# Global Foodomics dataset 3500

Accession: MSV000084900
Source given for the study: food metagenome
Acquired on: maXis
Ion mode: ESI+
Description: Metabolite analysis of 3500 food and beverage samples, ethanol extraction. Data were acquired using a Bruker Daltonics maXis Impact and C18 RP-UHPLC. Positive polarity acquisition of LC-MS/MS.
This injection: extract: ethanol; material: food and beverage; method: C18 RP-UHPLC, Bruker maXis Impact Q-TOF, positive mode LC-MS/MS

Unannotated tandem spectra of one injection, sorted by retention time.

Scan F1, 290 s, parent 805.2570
Product m/z	Abundance
331.085	100
659.234	16
641.222	15
623.216	15
539.186	11
207.068	11
605.206	10
285.127	9
332.084	9
624.223	8
660.227	7
177.058	7
507.114	7
642.237	6

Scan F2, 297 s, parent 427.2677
Product m/z	Abundance
427.268	100
237.114	13
118.088	9
209.078	9
181.085	8
109.067	7
111.083	6
349.172	6
175.150	6
215.143	6
267.086	5
194.192	5
197.077	5
125.097	5

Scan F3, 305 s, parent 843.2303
Product m/z	Abundance
843.230	100
343.081	18
537.138	16
177.056	9
329.087	6
538.142	5
344.083	4
178.060	3
555.149	3
303.088	3
331.081	2
127.041	2
539.144	2
179.065	2

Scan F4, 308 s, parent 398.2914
Product m/z	Abundance
182.156	100
398.291	72
183.159	11
184.168	4
147.046	4
209.079	4
145.030	4
254.177	3
177.056	3
293.212	3
112.076	2
212.168	2
378.268	2
95.051	1

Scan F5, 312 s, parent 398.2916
Product m/z	Abundance
182.156	100
398.291	60
183.158	10
209.080	5
147.045	4
177.056	4
145.029	3
278.171	3
151.112	3
261.168	2
287.121	2
123.083	2
70.066	2
137.101	2

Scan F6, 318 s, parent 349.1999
Product m/z	Abundance
349.199	100
333.207	10
280.131	9
69.070	5
137.098	5
281.141	5
229.081	4
95.088	4
155.112	4
163.114	4
123.083	4
133.103	3
251.129	3
217.093	3

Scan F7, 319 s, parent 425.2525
Product m/z	Abundance
425.252	100
181.088	7
123.045	7
338.271	7
423.235	6
224.172	6
365.167	5
235.130	5
249.105	5
251.126	4
237.107	4
380.286	4
351.177	4
269.103	4

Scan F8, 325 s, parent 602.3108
Product m/z	Abundance
455.258	100
456.261	29
272.120	25
277.218	17
352.231	13
170.101	12
457.260	9
370.242	9
273.127	8
527.279	8
209.155	7
602.310	5
335.207	4
326.216	4

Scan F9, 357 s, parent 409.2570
Product m/z	Abundance
409.257	100
407.241	24
349.170	18
373.200	12
177.089	8
237.107	6
153.090	6
351.180	6
374.199	5
123.044	5
205.125	5
367.179	5
207.099	5
193.082	5

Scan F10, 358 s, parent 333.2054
Product m/z	Abundance
333.205	100
280.265	12
169.087	10
177.130	10
98.986	9
97.069	9
109.101	8
315.195	8
123.084	7
149.136	7
331.085	7
79.059	7
84.084	7
277.181	6

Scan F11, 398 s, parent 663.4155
Product m/z	Abundance
369.196	100
351.186	54
335.220	33
663.414	27
387.207	24
370.201	24
349.202	11
352.189	10
353.161	8
336.225	7
388.211	6
333.175	5
351.144	4
349.166	3

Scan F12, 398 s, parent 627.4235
Product m/z	Abundance
335.221	100
295.229	85
277.218	78
315.195	61
624.033	26
336.225	22
296.231	14
278.221	12
249.224	10
316.197	10
171.103	8
313.239	8
139.113	8
121.103	7

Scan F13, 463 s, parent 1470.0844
Product m/z	Abundance
280.131	100
120.082	36
427.200	35
254.115	24
455.192	24
512.218	22
267.150	21
791.338	21
341.151	19
425.181	18
295.145	17
938.390	16
590.261	15
281.135	15

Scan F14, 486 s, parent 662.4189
Product m/z	Abundance
662.418	100
589.357	36
590.360	14
476.275	14
462.260	9
548.332	7
534.315	4
197.079	4
477.277	4
222.111	3
377.202	3
335.199	2
277.153	2
591.359	2

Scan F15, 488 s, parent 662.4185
Product m/z	Abundance
662.418	100
589.357	53
476.275	21
590.362	15
123.043	11
548.329	10
197.081	8
462.255	7
137.058	7
477.277	6
534.317	6
335.198	6
209.080	5
222.115	5

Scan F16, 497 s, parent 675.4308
Product m/z	Abundance
675.430	100
603.375	15
604.380	6
137.060	5
476.278	4
490.287	4
123.043	3
449.266	3
197.081	3
237.112	3
223.094	3
349.207	3
209.079	2
377.205	2

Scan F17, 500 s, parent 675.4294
Product m/z	Abundance
675.430	100
123.043	15
237.111	14
209.079	13
603.369	12
137.059	12
357.156	11
197.081	8
271.115	8
211.096	8
295.146	7
181.085	7
339.141	7
223.095	7

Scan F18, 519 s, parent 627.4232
Product m/z	Abundance
627.422	100
624.032	91
625.410	27
123.042	16
237.109	13
323.147	11
209.081	11
137.059	10
181.085	9
625.032	9
309.131	9
321.137	8
193.084	8
311.151	7

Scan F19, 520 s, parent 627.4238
Product m/z	Abundance
624.034	100
627.421	99
625.404	31
123.043	16
625.038	15
137.057	14
209.079	13
323.150	12
181.086	11
197.081	8
309.136	8
325.161	8
193.084	8
237.108	7

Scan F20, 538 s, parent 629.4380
Product m/z	Abundance
629.439	100
627.423	56
123.043	18
335.221	16
237.112	14
323.151	13
197.079	13
209.079	13
626.410	12
223.095	12
137.059	11
341.157	11
181.085	10
317.213	10

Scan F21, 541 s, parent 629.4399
Product m/z	Abundance
629.439	100
627.423	19
123.041	17
237.111	11
137.060	9
323.147	8
311.146	7
209.081	7
317.212	6
197.079	6
357.155	5
329.160	5
193.085	5
211.096	5

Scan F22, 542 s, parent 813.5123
Product m/z	Abundance
813.509	100
184.075	13
535.285	11
123.043	11
209.080	7
137.059	7
181.088	7
253.106	6
519.298	6
197.083	5
237.110	5
207.102	5
195.100	4
383.173	4

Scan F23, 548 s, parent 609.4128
Product m/z	Abundance
609.413	100
277.217	34
295.228	26
593.417	11
323.147	10
317.211	8
123.043	7
594.421	6
315.195	6
296.234	6
278.221	5
137.058	4
197.079	4
181.086	4

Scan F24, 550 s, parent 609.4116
Product m/z	Abundance
609.412	100
295.228	13
277.218	12
593.415	7
317.210	7
315.194	6
296.234	4
123.042	4
137.098	4
323.150	3
594.422	3
193.087	3
209.080	3
197.079	3

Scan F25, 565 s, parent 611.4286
Product m/z	Abundance
611.429	100
317.212	16
355.070	15
595.435	9
323.148	7
318.214	6
123.044	5
223.064	5
285.014	5
209.081	5
181.085	4
359.029	4
197.080	4
237.110	4

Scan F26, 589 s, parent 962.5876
Product m/z	Abundance
962.588	100
681.348	8
683.360	8
684.367	3
682.354	2
799.529	1

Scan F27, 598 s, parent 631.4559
Product m/z	Abundance
543.367	100
631.454	83
123.043	66
137.059	53
329.160	48
197.081	47
311.147	39
209.080	37
544.372	36
193.084	35
531.408	34
237.110	31
211.096	29
277.220	28

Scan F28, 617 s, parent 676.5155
Product m/z	Abundance
676.515	100
198.150	40
673.503	19
658.506	15
123.043	13
296.187	13
180.139	13
674.505	11
329.157	9
558.415	9
209.079	9
199.156	9
137.058	8
278.178	8

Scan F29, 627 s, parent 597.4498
Product m/z	Abundance
597.449	100
314.279	27
313.275	22
338.278	20
337.275	15
317.211	15
576.509	13
315.280	6
95.086	4
263.237	4
339.282	3
577.508	3
318.214	3
293.213	3

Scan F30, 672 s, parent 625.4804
Product m/z	Abundance
622.029	100
623.032	27
540.007	15
625.481	9
477.991	6
558.016	5
393.971	4
475.996	3
541.010	3
455.988	2
413.979	2
415.973	2
331.956	2
345.243	2
